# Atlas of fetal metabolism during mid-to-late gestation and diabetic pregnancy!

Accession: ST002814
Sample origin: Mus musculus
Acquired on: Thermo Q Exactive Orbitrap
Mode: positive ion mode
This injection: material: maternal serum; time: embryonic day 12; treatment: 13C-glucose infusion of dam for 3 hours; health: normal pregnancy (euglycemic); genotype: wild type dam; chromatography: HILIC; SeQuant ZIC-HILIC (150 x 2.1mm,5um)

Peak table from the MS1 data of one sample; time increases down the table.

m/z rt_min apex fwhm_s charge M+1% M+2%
440.837 16.94 9.6e4 17 - - -
816.783 16.94 8.8e4 17 - - -
710.819 16.94 8.8e4 17 - - -
670.801 16.94 8.5e4 13 - - -
462.819 16.94 8.0e4 13 - - -
794.801 16.94 6.9e4 13 - - -
258.936 16.94 6.2e4 10 - - -
192.964 16.94 6.0e4 14 - - -
524.819 16.94 5.8e4 13 - - -
144.973 16.94 5.7e4 21 - - -
314.888 16.94 5.6e4 10 - - -
324.907 16.94 4.6e4 13 - - -
292.881 16.94 4.4e4 13 - - -
692.782 16.94 4.3e4 13 - - -
142.005 16.94 2.2e4 21 - - -
290.909 17.00 2.5e5 17 - - -
112.980 17.00 1.8e5 17 - - -
186.917 17.00 1.7e5 17 - - -
152.972 17.00 1.1e5 17 - - -
558.829 17.00 7.8e4 14 - - -
580.811 17.00 4.6e4 14 - - -
412.821 17.00 2.8e4 14 - - -
518.810 17.00 2.4e4 14 - - -
266.865 17.06 3.1e5 14 - - -
122.945 17.06 2.3e5 21 - - -
328.865 17.06 1.5e5 14 - - -
306.857 17.06 1.1e5 14 - - -
350.846 17.06 9.9e4 14 - - -
202.891 17.06 8.8e4 21 - - -
244.883 17.06 7.7e4 14 - - -
306.883 17.06 7.6e4 18 - - -
412.847 17.06 7.6e4 14 - - -
80.954 17.06 7.0e4 21 - - -
144.907 17.06 5.5e4 10 - - -
372.828 17.06 4.6e4 18 - - -
268.863 17.06 4.4e4 14 - - -
390.865 17.06 3.9e4 14 - - -
496.829 17.06 3.5e4 14 - - -
474.847 17.06 3.4e4 14 - - -
434.828 17.06 3.1e4 14 - - -
308.855 17.06 1.6e4 28 - - -
421.172 17.06 8.5e3 39 - - -
344.838 17.12 6.7e4 25 - - -
366.820 17.12 4.7e4 25 - - -
574.803 17.12 4.0e4 14 - - -
428.820 17.12 3.8e4 25 - - -
596.785 17.12 2.7e4 14 - - -
156.945 17.12 2.1e4 43 - - -
406.839 17.12 2.1e4 18 - - -
696.740 17.12 2.1e4 14 - - -
490.821 17.12 1.7e4 25 - - -
346.836 17.12 1.6e4 21 - - -
450.803 17.12 1.3e4 25 - - -
718.721 17.12 1.2e4 11 - - -
368.818 17.12 1.0e4 21 - - -
430.818 17.12 8.8e3 18 - - -
216.867 17.17 2.0e5 21 - - -
138.919 17.17 1.4e5 21 - - -
282.838 17.17 1.3e5 25 - - -
96.928 17.17 1.1e5 18 - - -
260.857 17.17 8.7e4 21 - - -
322.857 17.17 4.8e4 21 - - -
322.831 17.17 4.3e4 28 - - -
218.865 17.17 3.9e4 21 - - -
590.777 17.17 3.2e4 21 - - -
284.837 17.17 2.8e4 21 - - -
612.758 17.17 2.4e4 21 - - -
628.732 17.17 2.2e4 18 - - -
140.917 17.17 2.0e4 18 - - -
238.875 17.17 1.7e4 14 - - -
262.855 17.17 1.7e4 21 - - -
506.795 17.17 1.4e4 18 - - -
528.777 17.17 1.2e4 18 - - -
690.731 17.17 1.0e4 14 - - -
592.775 17.17 9.9e3 14 - - -
200.935 17.17 7.2e3 36 - - -
678.706 17.17 5.7e3 14 - - -
298.812 17.23 6.7e4 21 - - -
276.830 17.23 5.1e4 18 - - -
360.812 17.23 4.4e4 21 - - -
288.006 17.23 4.3e4 25 - - -
243.980 17.23 3.6e4 28 - - -
277.094 17.23 3.2e4 32 - - -
382.794 17.23 3.1e4 18 - - -
232.841 17.23 2.9e4 18 - - -
198.922 17.23 2.9e4 25 - - -
444.794 17.23 2.9e4 21 - - -
606.750 17.23 2.8e4 18 - - -
338.831 17.23 2.6e4 18 - - -
338.805 17.23 2.2e4 18 - - -
376.786 17.23 2.1e4 14 - - -
232.040 17.23 2.1e4 25 - - -
460.768 17.23 2.0e4 18 - - -
300.810 17.23 1.9e4 18 - - -
644.706 17.23 1.7e4 14 - - -
422.812 17.23 1.6e4 18 - - -
398.768 17.23 1.5e4 14 - - -
728.687 17.23 1.5e4 14 - - -
522.769 17.23 1.4e4 14 - - -
362.810 17.23 1.4e4 18 - - -
544.750 17.23 1.3e4 14 - - -
172.919 17.23 1.3e4 21 - - -
278.829 17.23 1.2e4 14 - - -
180.871 17.23 1.2e4 14 - - -
466.777 17.23 1.2e4 18 - - -
324.829 17.23 1.1e4 21 - - -
608.748 17.23 9.6e3 14 - - -
446.792 17.23 9.3e3 14 - - -
650.715 17.23 8.5e3 14 - - -
630.731 17.23 8.0e3 14 - - -
384.792 17.23 8.0e3 14 - - -
750.670 17.23 8.0e3 14 - - -
812.670 17.23 7.9e3 14 - - -
157.979 17.23 7.3e3 21 - - -
234.839 17.23 7.0e3 14 - - -
290.004 17.23 6.6e3 18 - - -
152.070 17.23 5.5e3 269 - - -
526.714 17.23 5.1e3 14 - - -
110.060 17.23 4.2e3 47 - - -
240.886 17.29 4.1e4 21 - - -
89.069 17.29 4.0e4 32 - - -
388.802 17.29 2.5e4 25 - - -
404.776 17.29 1.6e4 18 - - -
143.926 17.29 1.5e4 21 - - -
117.091 17.29 4.2e3 90 - - -
238.890 17.35 1.1e4 28 - - -
242.884 17.35 9.7e3 14 - - -
183.919 17.35 8.0e3 21 - - -
390.800 17.35 7.7e3 18 - - -
117.102 17.35 5.9e3 338 - - -
224.912 17.41 8.8e4 42 - - -
144.065 17.41 1.3e4 46 - - -
226.910 17.41 1.3e4 22 - - -
170.944 17.41 9.7e3 18 - - -
223.911 17.41 8.4e3 14 - - -
259.129 17.41 6.2e3 14 - - -
118.050 17.41 5.9e3 328 - - -
91.054 17.41 3.7e3 32 - - -
208.938 17.47 9.4e4 22 - - -
340.881 17.47 2.4e4 33 - - -
176.991 17.47 2.2e4 18 - - -
136.998 17.47 2.1e4 18 - - -
242.962 17.47 1.8e4 18 - - -
218.102 17.47 1.5e4 25 - - -
212.179 17.47 1.2e4 36 - - -
212.080 17.47 9.5e3 29 - - -
380.874 17.47 9.4e3 25 - - -
207.937 17.47 9.1e3 18 - - -
167.945 17.47 8.9e3 28 - - -
210.936 17.47 8.4e3 18 - - -
191.963 17.47 7.9e3 18 - - -
502.837 17.47 7.7e3 22 - - -
266.906 17.47 6.6e3 46 - - -
196.877 17.47 5.8e3 15 - - -
328.880 17.47 5.1e3 14 - - -
197.153 17.47 4.0e3 36 - - -
112.980 17.53 1.1e5 22 - - -
152.972 17.53 9.7e4 22 - - -
192.964 17.53 7.1e4 22 - - -
274.909 17.53 4.6e4 40 - - -
258.936 17.53 3.9e4 22 - - -
324.907 17.53 1.8e4 22 - - -
142.026 17.53 1.7e4 115 - - -
302.925 17.53 1.6e4 22 - - -
222.917 17.53 1.6e4 29 - - -
500.868 17.53 1.2e4 29 - - -
386.908 17.53 9.3e3 18 - - -
151.971 17.53 9.1e3 18 - - -
468.920 17.53 8.3e3 18 - - -
424.863 17.53 7.4e3 40 - - -
408.889 17.53 6.5e3 14 - - -
240.084 17.53 6.2e3 14 - - -
196.937 17.53 5.9e3 29 - - -
300.896 17.53 5.8e3 79 - - -
278.911 17.53 5.0e3 22 - - -
211.957 17.53 4.7e3 29 - - -
228.006 17.53 4.6e3 29 - - -
200.164 17.53 4.1e3 29 - - -
219.026 17.53 3.9e3 22 - - -
250.891 17.59 5.9e4 36 - - -
312.891 17.59 3.2e4 32 - - -
218.042 17.59 1.4e4 61 - - -
180.903 17.59 1.3e4 65 - - -
402.881 17.59 1.1e4 47 - - -
280.943 17.59 1.0e4 18 - - -
374.891 17.59 9.5e3 25 - - -
542.855 17.59 9.4e3 29 - - -
158.922 17.59 8.6e3 122 - - -
252.928 17.59 8.1e3 47 - - -
212.136 17.59 8.1e3 29 - - -
364.925 17.59 7.8e3 14 - - -
242.877 17.59 6.6e3 36 - - -
312.906 17.59 6.5e3 29 - - -
280.077 17.59 6.5e3 14 - - -
564.837 17.59 6.3e3 18 - - -
480.855 17.59 6.1e3 25 - - -
220.896 17.59 5.9e3 47 - - -
190.969 17.59 5.6e3 14 - - -
252.889 17.59 4.7e3 14 - - -
136.105 17.59 4.0e3 79 - - -
